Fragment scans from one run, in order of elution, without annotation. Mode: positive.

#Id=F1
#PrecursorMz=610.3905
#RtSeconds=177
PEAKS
x=610.3918 y=7 | x=608.3850 y=100 | x=593.3641 y=3 | x=592.3618 y=13 | x=591.3585 y=43 |
x=221.1377 y=3 | x=177.1118 y=10 | x=133.0857 y=18 | x=89.0595 y=17

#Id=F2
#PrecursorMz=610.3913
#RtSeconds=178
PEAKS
x=610.3898 y=6 | x=608.3860 y=100 | x=593.3631 y=3 | x=592.3630 y=12 | x=591.3601 y=44 |
x=221.1379 y=2 | x=177.1123 y=10 | x=133.0857 y=29 | x=89.0598 y=23 | x=87.0437 y=3

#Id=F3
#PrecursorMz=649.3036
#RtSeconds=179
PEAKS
x=649.3010 y=100 | x=647.3149 y=5 | x=646.3121 y=4 | x=635.3854 y=6 | x=591.3672 y=4 |
x=507.2141 y=4 | x=476.5342 y=3 | x=464.2607 y=5 | x=379.0789 y=3 | x=314.1518 y=3 |
x=283.1098 y=4 | x=279.0984 y=4 | x=257.0488 y=4 | x=251.1460 y=3 | x=247.1477 y=4 |
x=239.0808 y=4 | x=237.0439 y=3 | x=177.1122 y=10 | x=171.0549 y=3 | x=134.0894 y=4 |
x=133.0852 y=10 | x=89.0610 y=15

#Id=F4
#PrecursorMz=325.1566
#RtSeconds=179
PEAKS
x=325.1588 y=55 | x=323.1500 y=26 | x=315.1933 y=8 | x=309.2346 y=8 | x=303.1338 y=10 |
x=300.0006 y=8 | x=289.1391 y=6 | x=279.1098 y=7 | x=248.0816 y=10 | x=200.0942 y=7 |
x=195.0261 y=7 | x=183.0801 y=13 | x=182.0819 y=100 | x=182.0537 y=11 | x=175.0116 y=7 |
x=165.0779 y=14 | x=164.0713 y=66 | x=144.0764 y=7 | x=139.0426 y=8 | x=136.0756 y=36 |
x=126.0897 y=9 | x=89.0623 y=7

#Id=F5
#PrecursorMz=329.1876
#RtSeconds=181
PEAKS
x=295.0863 y=7 | x=277.0891 y=7 | x=269.1585 y=6 | x=253.0882 y=7 | x=232.1349 y=10 |
x=221.1381 y=8 | x=203.0757 y=6 | x=188.0979 y=11 | x=181.0586 y=6 | x=178.1147 y=6 |
x=177.1128 y=29 | x=166.0906 y=35 | x=161.0644 y=6 | x=156.8117 y=6 | x=155.0961 y=5 |
x=146.0420 y=9 | x=144.0778 y=36 | x=133.0835 y=41 | x=125.0882 y=5 | x=122.0668 y=5 |
x=90.0619 y=8 | x=89.0600 y=100

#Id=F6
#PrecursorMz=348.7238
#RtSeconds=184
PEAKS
x=347.1768 y=15 | x=340.2099 y=22 | x=296.1806 y=4 | x=283.1760 y=4 | x=243.1496 y=8 |
x=222.1398 y=5 | x=221.1382 y=24 | x=199.1255 y=31 | x=178.1172 y=5 | x=177.1119 y=76 |
x=166.0902 y=4 | x=164.1047 y=6 | x=155.0982 y=27 | x=146.0933 y=10 | x=144.0754 y=5 |
x=134.0896 y=7 | x=133.0858 y=99 | x=124.0814 y=7 | x=111.0740 y=5 | x=102.0675 y=10 |
x=90.0628 y=4 | x=89.0597 y=100

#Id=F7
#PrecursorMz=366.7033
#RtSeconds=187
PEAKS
x=358.6854 y=19 | x=358.1859 y=36 | x=335.6910 y=24 | x=254.1414 y=20 | x=232.1274 y=40 |
x=217.1037 y=20 | x=210.1198 y=22 | x=209.1089 y=24 | x=207.0513 y=25 | x=199.1304 y=22 |
x=195.0936 y=25 | x=188.1066 y=36 | x=177.1130 y=24 | x=175.0988 y=26 | x=173.0849 y=27 |
x=166.0929 y=48 | x=144.0738 y=47 | x=133.0839 y=72 | x=103.0732 y=18 | x=103.0402 y=63 |
x=89.0599 y=100 | x=87.0422 y=41

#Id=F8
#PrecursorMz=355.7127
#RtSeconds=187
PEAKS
x=354.1613 y=15 | x=340.9044 y=9 | x=340.7147 y=13 | x=340.2165 y=12 | x=340.1204 y=9 |
x=339.7339 y=10 | x=315.1583 y=8 | x=302.0322 y=9 | x=261.1560 y=9 | x=243.1303 y=9 |
x=221.1485 y=11 | x=199.1275 y=32 | x=190.1212 y=15 | x=177.1130 y=47 | x=155.1014 y=9 |
x=151.0678 y=8 | x=139.0817 y=7 | x=133.0869 y=74 | x=124.0814 y=13 | x=103.0409 y=37 |
x=89.0599 y=100 | x=80.0593 y=8

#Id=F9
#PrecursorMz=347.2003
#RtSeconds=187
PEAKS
x=347.1956 y=8 | x=333.1555 y=7 | x=285.1109 y=18 | x=263.0699 y=8 | x=243.1533 y=7 |
x=223.1498 y=8 | x=221.1375 y=26 | x=214.9657 y=7 | x=199.1212 y=19 | x=177.1146 y=49 |
x=175.0959 y=12 | x=155.1044 y=21 | x=147.0686 y=7 | x=140.0788 y=8 | x=139.9968 y=6 |
x=133.0850 y=100 | x=124.0804 y=20 | x=103.0766 y=12 | x=103.0372 y=13 | x=89.0591 y=37 |
x=87.0460 y=16 | x=80.0546 y=19

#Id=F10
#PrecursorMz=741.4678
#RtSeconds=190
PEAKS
x=741.4716 y=100 | x=738.4330 y=3 | x=731.7911 y=3 | x=725.4391 y=10 | x=724.4430 y=15 |
x=723.4414 y=58 | x=547.3365 y=5 | x=397.2455 y=3 | x=301.1245 y=3 | x=284.2068 y=3 |
x=221.1349 y=4 | x=178.1130 y=4 | x=177.1122 y=28 | x=175.0963 y=6 | x=134.0885 y=10 |
x=133.0858 y=90 | x=131.0720 y=4 | x=117.0927 y=3 | x=107.0692 y=4 | x=90.0640 y=4 |
x=89.0594 y=50 | x=87.0460 y=7

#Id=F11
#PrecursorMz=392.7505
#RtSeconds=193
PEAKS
x=391.2006 y=6 | x=384.2386 y=17 | x=349.0076 y=6 | x=347.1930 y=7 | x=263.1473 y=9 |
x=243.1500 y=13 | x=235.1209 y=11 | x=221.1401 y=20 | x=199.1236 y=17 | x=179.1223 y=8 |
x=177.1133 y=33 | x=155.0986 y=21 | x=147.0631 y=12 | x=146.0922 y=16 | x=133.0854 y=100 |
x=124.0819 y=27 | x=103.0752 y=11 | x=103.0383 y=30 | x=102.0678 y=11 | x=89.0606 y=76 |
x=87.0418 y=16 | x=80.0527 y=9

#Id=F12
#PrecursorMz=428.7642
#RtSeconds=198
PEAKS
x=327.1980 y=6 | x=297.1703 y=5 | x=295.6857 y=5 | x=290.1844 y=5 | x=265.1618 y=6 |
x=243.1479 y=12 | x=221.1360 y=17 | x=199.1249 y=18 | x=177.1115 y=57 | x=175.0926 y=5 |
x=168.1103 y=7 | x=155.1013 y=25 | x=146.0929 y=7 | x=133.0872 y=80 | x=131.0674 y=5 |
x=124.0799 y=15 | x=111.0718 y=10 | x=103.0404 y=12 | x=102.0679 y=5 | x=89.0597 y=100 |
x=87.0385 y=5 | x=80.0553 y=6

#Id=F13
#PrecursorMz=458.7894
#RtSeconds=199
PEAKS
x=457.2364 y=15 | x=450.7838 y=7 | x=450.2736 y=13 | x=415.2523 y=5 | x=265.1690 y=6 |
x=243.1538 y=20 | x=221.1384 y=33 | x=219.1270 y=5 | x=199.1244 y=24 | x=188.1010 y=5 |
x=177.1123 y=55 | x=175.0942 y=6 | x=166.0906 y=9 | x=155.0991 y=16 | x=134.0907 y=7 |
x=133.0854 y=100 | x=131.0672 y=5 | x=124.0799 y=9 | x=102.0665 y=10 | x=89.0599 y=73 |
x=87.0428 y=12 | x=80.0563 y=7

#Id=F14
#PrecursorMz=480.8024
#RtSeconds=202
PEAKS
x=479.2475 y=16 | x=472.2926 y=15 | x=283.1692 y=6 | x=243.1512 y=14 | x=239.1487 y=6 |
x=221.1398 y=32 | x=210.1166 y=8 | x=199.1264 y=27 | x=188.1056 y=12 | x=177.1114 y=71 |
x=175.0975 y=8 | x=166.0907 y=9 | x=155.1006 y=15 | x=146.0949 y=7 | x=144.0793 y=7 |
x=134.0885 y=6 | x=133.0850 y=100 | x=131.0690 y=12 | x=102.0731 y=6 | x=89.0597 y=93 |
x=87.0451 y=10 | x=80.0545 y=13

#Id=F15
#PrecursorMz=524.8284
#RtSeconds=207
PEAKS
x=524.8274 y=9 | x=523.2753 y=11 | x=516.3137 y=12 | x=309.1954 y=9 | x=265.1648 y=10 |
x=243.1544 y=26 | x=221.1386 y=23 | x=199.1240 y=22 | x=188.0978 y=9 | x=186.1198 y=7 |
x=177.1118 y=57 | x=175.0922 y=11 | x=166.0897 y=11 | x=146.0931 y=9 | x=134.0911 y=9 |
x=133.0851 y=100 | x=131.0725 y=10 | x=117.0898 y=8 | x=102.0681 y=7 | x=90.0641 y=6 |
x=89.0593 y=69 | x=80.0552 y=6

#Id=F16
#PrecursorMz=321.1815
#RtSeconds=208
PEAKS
x=321.1834 y=100 | x=305.1776 y=4 | x=304.1789 y=20 | x=303.1708 y=97 | x=303.1223 y=5 |
x=294.1878 y=12 | x=293.1872 y=32 | x=276.1736 y=5 | x=275.1756 y=27 | x=261.1584 y=9 |
x=216.1321 y=5 | x=215.1284 y=7 | x=196.0970 y=51 | x=178.0864 y=41 | x=169.1061 y=15 |
x=168.1016 y=100 | x=150.0910 y=32 | x=136.0763 y=44 | x=126.0914 y=16 | x=113.0372 y=5 |
x=108.0803 y=12 | x=83.0853 y=11

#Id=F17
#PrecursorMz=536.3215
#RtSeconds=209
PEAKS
x=533.3455 y=8 | x=527.8036 y=13 | x=527.3036 y=24 | x=525.8276 y=15 | x=525.3300 y=8 |
x=524.8175 y=19 | x=516.8192 y=15 | x=298.1681 y=11 | x=287.1719 y=6 | x=243.1500 y=12 |
x=239.1496 y=7 | x=221.1383 y=29 | x=210.1143 y=7 | x=199.1267 y=25 | x=188.1022 y=8 |
x=177.1119 y=67 | x=155.0984 y=10 | x=146.0950 y=16 | x=133.0855 y=100 | x=90.0639 y=9 |
x=89.0602 y=81 | x=87.0450 y=6

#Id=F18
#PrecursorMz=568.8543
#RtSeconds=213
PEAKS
x=568.8528 y=49 | x=567.2272 y=10 | x=560.9454 y=13 | x=560.8465 y=27 | x=560.3488 y=17 |
x=354.2023 y=10 | x=327.1674 y=12 | x=312.2204 y=12 | x=309.1885 y=20 | x=243.1487 y=22 |
x=232.1388 y=14 | x=221.1401 y=71 | x=210.1228 y=12 | x=199.1223 y=29 | x=177.1110 y=99 |
x=144.0746 y=18 | x=133.0853 y=100 | x=124.0791 y=12 | x=111.0712 y=20 | x=103.0402 y=20 |
x=89.0585 y=88 | x=84.8901 y=12

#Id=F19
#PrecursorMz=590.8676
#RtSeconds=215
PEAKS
x=590.8749 y=12 | x=582.8645 y=6 | x=582.3631 y=6 | x=569.3583 y=6 | x=283.1830 y=6 |
x=265.1640 y=19 | x=243.1536 y=26 | x=235.1182 y=7 | x=221.1416 y=19 | x=210.1133 y=6 |
x=199.1222 y=6 | x=186.1168 y=8 | x=177.1118 y=34 | x=175.0970 y=7 | x=169.0033 y=6 |
x=155.0989 y=8 | x=134.0835 y=7 | x=133.0853 y=75 | x=131.0688 y=6 | x=124.0811 y=12 |
x=90.0615 y=7 | x=89.0593 y=100

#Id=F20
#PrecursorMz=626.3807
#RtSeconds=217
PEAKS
x=624.3772 y=11 | x=624.0318 y=25 | x=623.8768 y=12 | x=623.0332 y=100 | x=620.3699 y=7 |
x=619.8762 y=9 | x=615.8665 y=6 | x=615.3575 y=16 | x=477.9879 y=6 | x=476.0037 y=7 |
x=380.9433 y=6 | x=265.1620 y=10 | x=247.9351 y=7 | x=245.9354 y=7 | x=243.1523 y=26 |
x=221.1415 y=29 | x=199.1232 y=11 | x=177.1114 y=30 | x=133.0871 y=83 | x=117.0880 y=6 |
x=102.0672 y=7 | x=89.0589 y=38

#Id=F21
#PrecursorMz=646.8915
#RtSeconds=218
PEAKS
x=644.9199 y=35 | x=644.4143 y=32 | x=643.9107 y=100 | x=643.4117 y=94 | x=637.8723 y=26 |
x=637.3725 y=50 | x=636.3843 y=15 | x=635.9059 y=22 | x=635.3989 y=71 | x=634.8942 y=62 |
x=626.3833 y=19 | x=274.1801 y=14 | x=265.1636 y=13 | x=232.1284 y=30 | x=221.1400 y=24 |
x=188.1023 y=13 | x=177.1105 y=48 | x=134.0889 y=18 | x=133.0848 y=93 | x=102.0691 y=13 |
x=89.0591 y=88 | x=87.0410 y=15

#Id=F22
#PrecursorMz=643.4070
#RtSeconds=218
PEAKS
x=643.4102 y=100 | x=641.3447 y=6 | x=638.3776 y=6 | x=637.8814 y=6 | x=637.3729 y=10 |
x=636.3972 y=5 | x=635.8910 y=14 | x=635.3965 y=49 | x=634.8988 y=66 | x=626.3896 y=7 |
x=613.3831 y=6 | x=560.3594 y=5 | x=344.2318 y=5 | x=331.1969 y=5 | x=243.1509 y=7 |
x=232.1322 y=5 | x=221.1321 y=14 | x=177.1138 y=23 | x=146.0930 y=9 | x=134.0899 y=8 |
x=133.0855 y=53 | x=89.0594 y=42

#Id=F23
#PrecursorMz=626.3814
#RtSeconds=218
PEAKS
x=624.3477 y=8 | x=624.0330 y=19 | x=623.0315 y=100 | x=622.0409 y=7 | x=593.3239 y=6 |
x=541.0048 y=5 | x=540.0049 y=8 | x=417.2369 y=5 | x=413.9831 y=9 | x=309.1949 y=6 |
x=292.9329 y=9 | x=286.9445 y=5 | x=247.9328 y=8 | x=245.9610 y=5 | x=245.9381 y=7 |
x=229.9244 y=5 | x=221.1346 y=11 | x=199.1263 y=13 | x=177.1086 y=16 | x=175.1591 y=5 |
x=133.0843 y=19 | x=89.0595 y=32

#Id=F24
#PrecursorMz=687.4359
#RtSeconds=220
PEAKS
x=687.4316 y=100 | x=685.3636 y=17 | x=681.8907 y=16 | x=681.4094 y=27 | x=679.9276 y=50 |
x=679.4220 y=76 | x=678.9227 y=50 | x=606.3687 y=13 | x=440.2287 y=14 | x=424.0581 y=13 |
x=351.1231 y=12 | x=309.1920 y=19 | x=221.1405 y=47 | x=190.9340 y=14 | x=177.1115 y=64 |
x=144.0766 y=20 | x=134.0946 y=15 | x=133.0872 y=72 | x=131.0701 y=17 | x=117.0687 y=12 |
x=89.0601 y=33 | x=87.0428 y=26

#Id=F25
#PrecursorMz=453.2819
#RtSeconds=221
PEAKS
x=405.2182 y=19 | x=318.7117 y=10 | x=310.2015 y=12 | x=304.1774 y=8 | x=243.1528 y=14 |
x=221.1400 y=27 | x=215.1278 y=21 | x=199.1238 y=31 | x=188.1012 y=13 | x=177.1117 y=73 |
x=175.0889 y=13 | x=166.0899 y=14 | x=155.1019 y=21 | x=146.0921 y=26 | x=133.0847 y=94 |
x=131.0716 y=18 | x=124.0813 y=14 | x=120.0821 y=9 | x=115.0723 y=12 | x=102.0686 y=40 |
x=89.0596 y=100 | x=80.0557 y=17

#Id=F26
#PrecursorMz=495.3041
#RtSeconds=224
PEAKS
x=482.2960 y=15 | x=317.7106 y=12 | x=276.1553 y=10 | x=271.8362 y=10 | x=265.1653 y=28 |
x=254.1497 y=26 | x=234.0538 y=11 | x=233.1226 y=10 | x=221.1386 y=46 | x=210.1166 y=20 |
x=199.1239 y=20 | x=188.1023 y=23 | x=177.1136 y=69 | x=166.0895 y=19 | x=161.1144 y=12 |
x=155.0989 y=29 | x=146.0948 y=48 | x=133.0851 y=100 | x=102.0663 y=17 | x=89.0590 y=90 |
x=87.0426 y=26 | x=80.0545 y=19

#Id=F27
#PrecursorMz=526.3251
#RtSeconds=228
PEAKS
x=523.2747 y=16 | x=492.0875 y=12 | x=465.2681 y=18 | x=416.4849 y=14 | x=283.1789 y=18 |
x=259.1509 y=14 | x=221.1347 y=72 | x=216.1546 y=14 | x=215.1301 y=42 | x=203.1179 y=13 |
x=199.1312 y=17 | x=188.1034 y=20 | x=177.1130 y=67 | x=155.1000 y=12 | x=146.0923 y=24 |
x=144.0781 y=19 | x=133.0851 y=89 | x=131.0691 y=13 | x=111.0721 y=14 | x=103.0793 y=15 |
x=89.0594 y=100 | x=77.0086 y=12

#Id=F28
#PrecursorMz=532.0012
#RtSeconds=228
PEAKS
x=530.3131 y=10 | x=529.2910 y=9 | x=474.2921 y=8 | x=287.1736 y=13 | x=265.1661 y=9 |
x=254.1470 y=9 | x=243.1527 y=18 | x=221.1363 y=49 | x=216.1322 y=14 | x=210.1178 y=18 |
x=195.0935 y=14 | x=188.1037 y=11 | x=177.1097 y=64 | x=175.0957 y=14 | x=155.0985 y=18 |
x=146.0945 y=27 | x=133.0856 y=100 | x=124.0804 y=13 | x=103.0410 y=9 | x=102.0691 y=13 |
x=89.0606 y=84 | x=80.0564 y=9

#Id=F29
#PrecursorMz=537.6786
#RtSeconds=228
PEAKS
x=535.3210 y=16 | x=358.8960 y=16 | x=353.2256 y=19 | x=287.1713 y=17 | x=279.8241 y=13 |
x=276.1583 y=20 | x=232.1282 y=26 | x=221.1396 y=41 | x=215.1285 y=30 | x=199.1242 y=45 |
x=188.1030 y=18 | x=177.1098 y=36 | x=173.0743 y=13 | x=168.1076 y=13 | x=166.0879 y=24 |
x=155.1009 y=30 | x=146.0972 y=16 | x=133.0858 y=100 | x=124.0836 y=16 | x=117.0923 y=18 |
x=102.0712 y=22 | x=89.0595 y=89

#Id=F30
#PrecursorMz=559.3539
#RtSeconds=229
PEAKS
x=559.3477 y=7 | x=557.6483 y=2 | x=557.3062 y=4 | x=555.9777 y=3 | x=541.3137 y=18 |
x=524.3110 y=3 | x=523.3076 y=13 | x=479.2895 y=3 | x=437.2390 y=3 | x=435.2891 y=3 |
x=347.2110 y=2 | x=304.1828 y=3 | x=303.1773 y=8 | x=260.1623 y=3 | x=259.1505 y=12 |
x=241.1479 y=2 | x=216.1303 y=16 | x=215.1272 y=100 | x=189.1152 y=4 | x=133.0874 y=7 |
x=89.0608 y=3

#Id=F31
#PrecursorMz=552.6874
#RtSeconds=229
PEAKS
x=547.0291 y=21 | x=542.6697 y=15 | x=541.3355 y=12 | x=428.8276 y=12 | x=339.7248 y=17 |
x=298.1665 y=18 | x=295.6960 y=12 | x=287.1773 y=12 | x=254.1463 y=15 | x=243.1527 y=27 |
x=215.1275 y=16 | x=203.1283 y=12 | x=199.1294 y=20 | x=177.1122 y=93 | x=166.0863 y=25 |
x=163.0266 y=12 | x=144.0794 y=22 | x=133.0874 y=50 | x=131.8873 y=11 | x=131.0698 y=14 |
x=102.0672 y=33 | x=89.0592 y=100

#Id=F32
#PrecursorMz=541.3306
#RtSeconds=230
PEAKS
x=525.9169 y=14 | x=483.1784 y=15 | x=479.2434 y=14 | x=347.1915 y=14 | x=344.2325 y=15 |
x=222.1438 y=24 | x=221.1386 y=63 | x=219.1162 y=18 | x=215.1296 y=59 | x=199.1219 y=18 |
x=188.1043 y=31 | x=177.1120 y=55 | x=175.0944 y=23 | x=168.1055 y=27 | x=155.1032 y=22 |
x=146.0935 y=28 | x=144.0772 y=19 | x=134.0884 y=14 | x=133.0855 y=90 | x=124.0817 y=27 |
x=115.0751 y=19 | x=89.0605 y=100

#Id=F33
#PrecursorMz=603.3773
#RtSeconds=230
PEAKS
x=603.3790 y=27 | x=586.3579 y=12 | x=585.3455 y=35 | x=569.3257 y=3 | x=568.3337 y=4 |
x=567.3383 y=23 | x=347.2097 y=9 | x=303.1796 y=8 | x=265.1678 y=3 | x=260.1556 y=4 |
x=259.1555 y=12 | x=242.1480 y=3 | x=241.1374 y=3 | x=221.1372 y=3 | x=217.1318 y=3 |
x=216.1326 y=10 | x=215.1286 y=100 | x=177.1108 y=7 | x=175.1062 y=3 | x=133.0880 y=9 |
x=115.0781 y=4 | x=89.0591 y=18

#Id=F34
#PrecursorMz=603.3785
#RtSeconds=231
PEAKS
x=603.3717 y=35 | x=586.3459 y=13 | x=585.3467 y=18 | x=568.3426 y=10 | x=567.3373 y=25 |
x=517.8342 y=3 | x=479.2889 y=3 | x=347.2077 y=3 | x=309.1933 y=3 | x=304.1809 y=5 |
x=303.1822 y=22 | x=259.1526 y=18 | x=216.1313 y=11 | x=215.1277 y=100 | x=199.1306 y=3 |
x=197.1154 y=6 | x=180.1038 y=3 | x=177.1171 y=3 | x=133.0891 y=6 | x=125.0962 y=5 |
x=124.0807 y=3 | x=89.0587 y=13

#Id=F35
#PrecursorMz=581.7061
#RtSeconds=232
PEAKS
x=578.3602 y=15 | x=578.3270 y=14 | x=576.3587 y=29 | x=567.3367 y=21 | x=525.9607 y=13 |
x=499.2212 y=12 | x=405.7535 y=12 | x=347.2039 y=18 | x=295.6931 y=12 | x=265.1655 y=18 |
x=254.1381 y=19 | x=239.0812 y=12 | x=232.1350 y=15 | x=221.1398 y=34 | x=221.0550 y=13 |
x=215.1278 y=21 | x=199.1257 y=17 | x=177.1110 y=41 | x=161.1233 y=15 | x=133.0842 y=76 |
x=117.0894 y=21 | x=89.0578 y=100

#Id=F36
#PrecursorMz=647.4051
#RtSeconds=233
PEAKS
x=647.4029 y=44 | x=645.0239 y=3 | x=644.0111 y=4 | x=630.3712 y=4 | x=629.3729 y=21 |
x=612.3624 y=7 | x=611.3690 y=17 | x=586.3519 y=2 | x=538.7618 y=3 | x=347.2040 y=3 |
x=303.1825 y=9 | x=269.0968 y=3 | x=260.1622 y=3 | x=259.1515 y=10 | x=241.1459 y=6 |
x=216.1325 y=12 | x=215.1276 y=100 | x=210.1186 y=3 | x=197.1164 y=7 | x=177.1105 y=7 |
x=133.0838 y=7 | x=89.0596 y=7

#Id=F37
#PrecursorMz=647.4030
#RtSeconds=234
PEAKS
x=647.4071 y=32 | x=644.4350 y=3 | x=630.3754 y=5 | x=629.3710 y=29 | x=612.3712 y=4 |
x=611.3547 y=15 | x=384.0505 y=4 | x=347.2087 y=5 | x=304.1823 y=5 | x=303.1776 y=14 |
x=259.1546 y=15 | x=241.1512 y=3 | x=216.1306 y=16 | x=215.1268 y=100 | x=197.1174 y=5 |
x=189.1054 y=5 | x=177.1100 y=10 | x=134.0897 y=4 | x=133.0851 y=15 | x=97.1032 y=4 |
x=90.0618 y=3 | x=89.0600 y=14

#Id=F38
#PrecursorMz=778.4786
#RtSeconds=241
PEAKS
x=778.4703 y=81 | x=761.4636 y=8 | x=757.7443 y=9 | x=569.4828 y=9 | x=389.1597 y=8 |
x=373.1783 y=9 | x=358.8790 y=8 | x=347.2188 y=10 | x=333.1971 y=8 | x=321.1118 y=9 |
x=304.1788 y=8 | x=303.1805 y=13 | x=276.1599 y=9 | x=259.1515 y=28 | x=242.1072 y=8 |
x=219.1431 y=8 | x=216.1378 y=16 | x=215.1278 y=100 | x=203.1066 y=8 | x=197.1119 y=10 |
x=133.0878 y=16 | x=89.0602 y=35

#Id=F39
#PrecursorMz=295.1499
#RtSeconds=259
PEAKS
x=295.1487 y=100 | x=286.0615 y=10 | x=271.1253 y=5 | x=251.0827 y=6 | x=242.0802 y=7 |
x=237.1490 y=7 | x=236.1342 y=5 | x=235.1304 y=7 | x=232.0955 y=9 | x=229.0433 y=8 |
x=216.1260 y=9 | x=207.1037 y=9 | x=177.0978 y=8 | x=173.9995 y=10 | x=155.9794 y=10 |
x=153.1262 y=6 | x=141.0843 y=10 | x=135.1176 y=9 | x=129.0670 y=8 | x=109.1011 y=10 |
x=87.0455 y=7

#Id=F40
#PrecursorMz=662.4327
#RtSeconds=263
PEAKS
x=662.4368 y=91 | x=647.3512 y=6 | x=646.4098 y=10 | x=645.0210 y=6 | x=631.9618 y=6 |
x=570.1638 y=6 | x=567.2332 y=6 | x=487.1646 y=5 | x=483.2588 y=7 | x=363.1780 y=7 |
x=353.0421 y=7 | x=295.6740 y=6 | x=280.1241 y=8 | x=278.9918 y=5 | x=251.1503 y=6 |
x=246.0082 y=6 | x=215.1275 y=6 | x=167.1113 y=9 | x=151.1168 y=6 | x=143.1067 y=100 |
x=133.0871 y=8 | x=117.0711 y=6

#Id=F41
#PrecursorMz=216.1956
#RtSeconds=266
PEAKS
x=216.1933 y=100 | x=199.1846 y=6 | x=198.1876 y=6 | x=198.1683 y=6 | x=174.1863 y=75 |
x=149.0069 y=6 | x=143.0826 y=6 | x=95.0878 y=6 | x=87.0416 y=5

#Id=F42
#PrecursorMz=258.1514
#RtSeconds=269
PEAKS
x=258.1487 y=100 | x=252.9989 y=7 | x=225.1838 y=7 | x=212.1034 y=7 | x=206.9897 y=8 |
x=198.0925 y=30 | x=193.1482 y=7 | x=184.0755 y=8 | x=183.0665 y=7 | x=174.9024 y=9 |
x=174.0536 y=8 | x=172.0720 y=7 | x=165.0143 y=10 | x=162.0564 y=10 | x=158.0579 y=9 |
x=131.0605 y=5 | x=117.0710 y=8 | x=113.0611 y=7 | x=95.0425 y=11 | x=85.1030 y=5 |
x=85.0635 y=9 | x=81.0513 y=9

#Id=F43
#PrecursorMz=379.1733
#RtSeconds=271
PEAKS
x=379.1720 y=100 | x=377.2655 y=10 | x=377.1479 y=10 | x=362.2779 y=12 | x=359.1629 y=9 |
x=357.2085 y=9 | x=357.1341 y=9 | x=344.0788 y=13 | x=319.1483 y=26 | x=301.1618 y=13 |
x=268.8458 y=9 | x=259.1263 y=9 | x=244.1886 y=9 | x=199.1118 y=10 | x=177.1282 y=14 |
x=169.1219 y=23 | x=159.1192 y=23 | x=135.1191 y=9 | x=119.0866 y=15 | x=107.0866 y=9 |
x=97.0634 y=11 | x=79.0473 y=9

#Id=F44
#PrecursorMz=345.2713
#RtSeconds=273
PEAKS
x=345.2764 y=26 | x=327.2061 y=7 | x=327.1370 y=7 | x=315.0853 y=6 | x=302.9216 y=7 |
x=300.1676 y=7 | x=299.2729 y=5 | x=270.2446 y=4 | x=257.0357 y=6 | x=233.1306 y=9 |
x=227.2070 y=11 | x=226.2158 y=100 | x=214.9303 y=7 | x=200.9848 y=5 | x=189.0161 y=5 |
x=177.1264 y=7 | x=167.1364 y=6 | x=167.1106 y=14 | x=145.1000 y=5

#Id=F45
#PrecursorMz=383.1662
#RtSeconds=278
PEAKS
x=383.1699 y=79 | x=381.1896 y=100 | x=381.1242 y=8 | x=380.6907 y=4 | x=379.8942 y=5 |
x=367.2450 y=6 | x=331.2106 y=9 | x=329.1455 y=5 | x=323.1418 y=13 | x=322.1854 y=5 |
x=321.1651 y=18 | x=280.8939 y=4 | x=261.1454 y=4 | x=239.1717 y=4 | x=201.1269 y=5 |
x=199.1512 y=4 | x=173.0979 y=8 | x=161.1352 y=7 | x=147.0852 y=4 | x=121.1020 y=17 |
x=119.0737 y=8 | x=107.0844 y=4

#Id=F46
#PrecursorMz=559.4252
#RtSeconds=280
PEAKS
x=557.3986 y=35 | x=543.3973 y=45 | x=542.4005 y=36 | x=541.4084 y=100 | x=541.3894 y=80 |
x=494.9735 y=34 | x=413.1794 y=30 | x=407.2964 y=47 | x=367.2651 y=32 | x=349.2540 y=39 |
x=328.0199 y=39 | x=310.2393 y=47 | x=291.2192 y=30 | x=286.0871 y=35 | x=285.8235 y=30 |
x=233.1718 y=74 | x=219.1142 y=34 | x=180.8824 y=32 | x=175.1326 y=88 | x=149.1319 y=34 |
x=117.0920 y=65 | x=99.0797 y=31

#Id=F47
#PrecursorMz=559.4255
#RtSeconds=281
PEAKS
x=559.4274 y=57 | x=557.2775 y=14 | x=543.3991 y=22 | x=542.3987 y=10 | x=541.3929 y=100 |
x=505.9224 y=8 | x=398.2381 y=7 | x=392.2189 y=8 | x=387.2645 y=10 | x=379.9693 y=7 |
x=355.1049 y=10 | x=348.2302 y=9 | x=291.2005 y=9 | x=234.1754 y=11 | x=233.1813 y=17 |
x=233.1376 y=12 | x=176.1346 y=13 | x=175.1316 y=55 | x=173.1161 y=8 | x=169.1256 y=8 |
x=133.0854 y=13 | x=117.0901 y=25

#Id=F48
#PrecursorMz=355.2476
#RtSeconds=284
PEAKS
x=355.2464 y=100 | x=353.3026 y=5 | x=353.1732 y=8 | x=350.9225 y=4 | x=338.2294 y=4 |
x=336.3236 y=6 | x=312.8851 y=5 | x=305.9263 y=8 | x=295.1179 y=4 | x=255.1030 y=6 |
x=246.9757 y=5 | x=240.0639 y=5 | x=235.1285 y=4 | x=216.0249 y=4 | x=203.1768 y=5 |
x=197.0291 y=4 | x=190.9707 y=5 | x=185.0241 y=8 | x=157.0680 y=5 | x=129.0800 y=7 |
x=118.0737 y=4 | x=91.0519 y=4

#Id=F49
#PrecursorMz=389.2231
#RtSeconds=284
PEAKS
x=387.2545 y=100 | x=371.2585 y=6 | x=371.2204 y=6 | x=370.2458 y=26 | x=369.2424 y=98 |
x=352.2358 y=16 | x=351.2336 y=17 | x=333.2272 y=11 | x=324.2388 y=7 | x=323.2383 y=33 |
x=251.1753 y=8 | x=235.1494 y=6 | x=209.1340 y=10 | x=199.1459 y=10 | x=177.1283 y=8 |
x=175.1102 y=7 | x=145.1018 y=8 | x=133.1032 y=6 | x=123.0816 y=10 | x=119.0834 y=8 |
x=109.0645 y=11 | x=97.0639 y=11

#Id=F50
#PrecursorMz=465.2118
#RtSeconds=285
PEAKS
x=465.2128 y=100 | x=463.0841 y=10 | x=461.2250 y=11 | x=409.1953 y=9 | x=393.1585 y=11 |
x=389.2241 y=11 | x=347.1852 y=17 | x=326.2061 y=9 | x=311.0292 y=12 | x=286.9767 y=10 |
x=251.1071 y=8 | x=241.1073 y=8 | x=203.1385 y=8 | x=163.0750 y=11 | x=162.9159 y=9 |
x=147.1177 y=9 | x=146.1049 y=9 | x=143.0850 y=8 | x=130.0590 y=8 | x=120.0850 y=8 |
x=119.0865 y=9 | x=91.0553 y=10

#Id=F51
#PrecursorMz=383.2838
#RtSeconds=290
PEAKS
x=365.2523 y=10 | x=172.1425 y=10 | x=171.1378 y=100

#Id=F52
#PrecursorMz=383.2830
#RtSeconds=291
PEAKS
x=366.2558 y=4 | x=365.2529 y=16 | x=172.1411 y=12 | x=171.1379 y=100

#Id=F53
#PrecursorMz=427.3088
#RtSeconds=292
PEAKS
x=427.3124 y=3 | x=410.2817 y=5 | x=409.2784 y=18 | x=172.1425 y=12 | x=171.1375 y=100 |
x=133.0855 y=3 | x=89.0595 y=2

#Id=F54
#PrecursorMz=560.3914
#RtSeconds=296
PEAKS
x=560.3923 y=4 | x=558.3850 y=61 | x=542.3607 y=7 | x=541.3593 y=27 | x=177.1126 y=3 |
x=172.1412 y=12 | x=171.1378 y=100 | x=133.0852 y=7 | x=89.0593 y=6

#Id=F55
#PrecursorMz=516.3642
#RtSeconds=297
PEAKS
x=514.3583 y=29 | x=498.3367 y=5 | x=497.3325 y=23 | x=177.1122 y=2 | x=172.1412 y=10 |
x=171.1380 y=100 | x=133.0861 y=4 | x=89.0595 y=3

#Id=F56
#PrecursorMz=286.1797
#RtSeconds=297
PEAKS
x=286.1797 y=100 | x=284.1677 y=15 | x=284.1213 y=4 | x=224.1069 y=4 | x=210.0934 y=9 |
x=202.0893 y=5 | x=201.0572 y=11 | x=198.0904 y=6 | x=197.0830 y=6 | x=196.0753 y=15 |
x=188.0692 y=7 | x=184.0744 y=7 | x=176.0760 y=4 | x=175.0633 y=11 | x=173.0831 y=4 |
x=172.0734 y=6 | x=162.0521 y=7 | x=159.0677 y=18 | x=158.0601 y=9 | x=156.0480 y=5 |
x=135.0441 y=8 | x=115.0561 y=5

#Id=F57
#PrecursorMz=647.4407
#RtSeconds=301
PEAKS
x=647.4398 y=18 | x=630.4141 y=5 | x=629.4085 y=15 | x=177.1121 y=2 | x=172.1408 y=12 |
x=171.1375 y=100 | x=133.0845 y=7 | x=89.0594 y=11

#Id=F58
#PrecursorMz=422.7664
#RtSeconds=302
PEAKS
x=414.7715 y=7 | x=392.1574 y=11 | x=384.2368 y=5 | x=375.9957 y=4 | x=375.1016 y=4 |
x=363.1757 y=5 | x=362.0634 y=4 | x=347.2529 y=4 | x=340.7172 y=6 | x=306.1059 y=5 |
x=304.2351 y=4 | x=299.0060 y=4 | x=277.0987 y=6 | x=254.1417 y=4 | x=250.0782 y=6 |
x=213.0606 y=4 | x=172.1428 y=23 | x=171.1378 y=100 | x=159.0995 y=4 | x=137.1024 y=5 |
x=127.1103 y=12 | x=87.0426 y=4

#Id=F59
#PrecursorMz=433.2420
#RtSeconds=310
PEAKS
x=416.2138 y=11 | x=415.2122 y=37 | x=282.1442 y=2 | x=281.1375 y=15 | x=147.0661 y=7 |
x=136.0849 y=5 | x=135.0803 y=48 | x=133.0645 y=3 | x=129.0529 y=6 | x=120.0885 y=13 |
x=119.0852 y=100 | x=111.0439 y=3 | x=107.0850 y=2 | x=83.0493 y=3

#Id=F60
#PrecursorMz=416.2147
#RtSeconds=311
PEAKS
x=416.2131 y=3 | x=281.1363 y=3 | x=147.0645 y=2 | x=135.0796 y=11 | x=120.0889 y=11 |
x=119.0853 y=100 | x=107.0844 y=2

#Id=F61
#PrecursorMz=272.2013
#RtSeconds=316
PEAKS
x=272.2004 y=100 | x=270.2043 y=4 | x=257.2083 y=1 | x=254.2439 y=1 | x=244.1677 y=2 |
x=197.0794 y=2 | x=184.0765 y=11 | x=174.0886 y=2 | x=173.0822 y=3 | x=172.0752 y=9 |
x=168.0778 y=2 | x=159.0699 y=9 | x=143.0850 y=2

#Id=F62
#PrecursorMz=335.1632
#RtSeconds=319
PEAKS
x=335.1638 y=100 | x=333.2895 y=14 | x=275.1063 y=6 | x=251.1404 y=5 | x=229.0993 y=6 |
x=213.1094 y=9 | x=199.1680 y=7 | x=197.0225 y=10 | x=195.1201 y=13 | x=185.0906 y=9 |
x=180.1837 y=9 | x=179.0854 y=11 | x=163.0624 y=6 | x=123.0263 y=15 | x=121.1006 y=8 |
x=119.0834 y=6 | x=115.0344 y=8 | x=113.0582 y=9

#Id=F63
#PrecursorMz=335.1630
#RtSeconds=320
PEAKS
x=335.1616 y=100 | x=333.2069 y=5 | x=319.2736 y=5 | x=317.2780 y=6 | x=314.1725 y=6 |
x=257.2072 y=6 | x=251.1274 y=7 | x=220.1252 y=6 | x=209.0618 y=6 | x=195.0594 y=4 |
x=191.0937 y=6 | x=174.0911 y=7 | x=151.0968 y=5 | x=144.0563 y=8 | x=135.0808 y=4 |
x=121.1005 y=7 | x=110.1062 y=6 | x=109.0992 y=10 | x=103.0706 y=7 | x=83.0839 y=5 |
x=83.0443 y=5 | x=75.0546 y=7

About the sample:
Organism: Homo sapiens
Instrument: maXis impact HD
Study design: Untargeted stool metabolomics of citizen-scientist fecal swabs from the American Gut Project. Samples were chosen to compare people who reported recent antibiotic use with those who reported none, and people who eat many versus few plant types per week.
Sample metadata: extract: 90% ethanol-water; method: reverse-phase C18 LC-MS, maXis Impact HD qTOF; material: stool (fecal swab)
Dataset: American Gut Phase 1 - Metabolomics
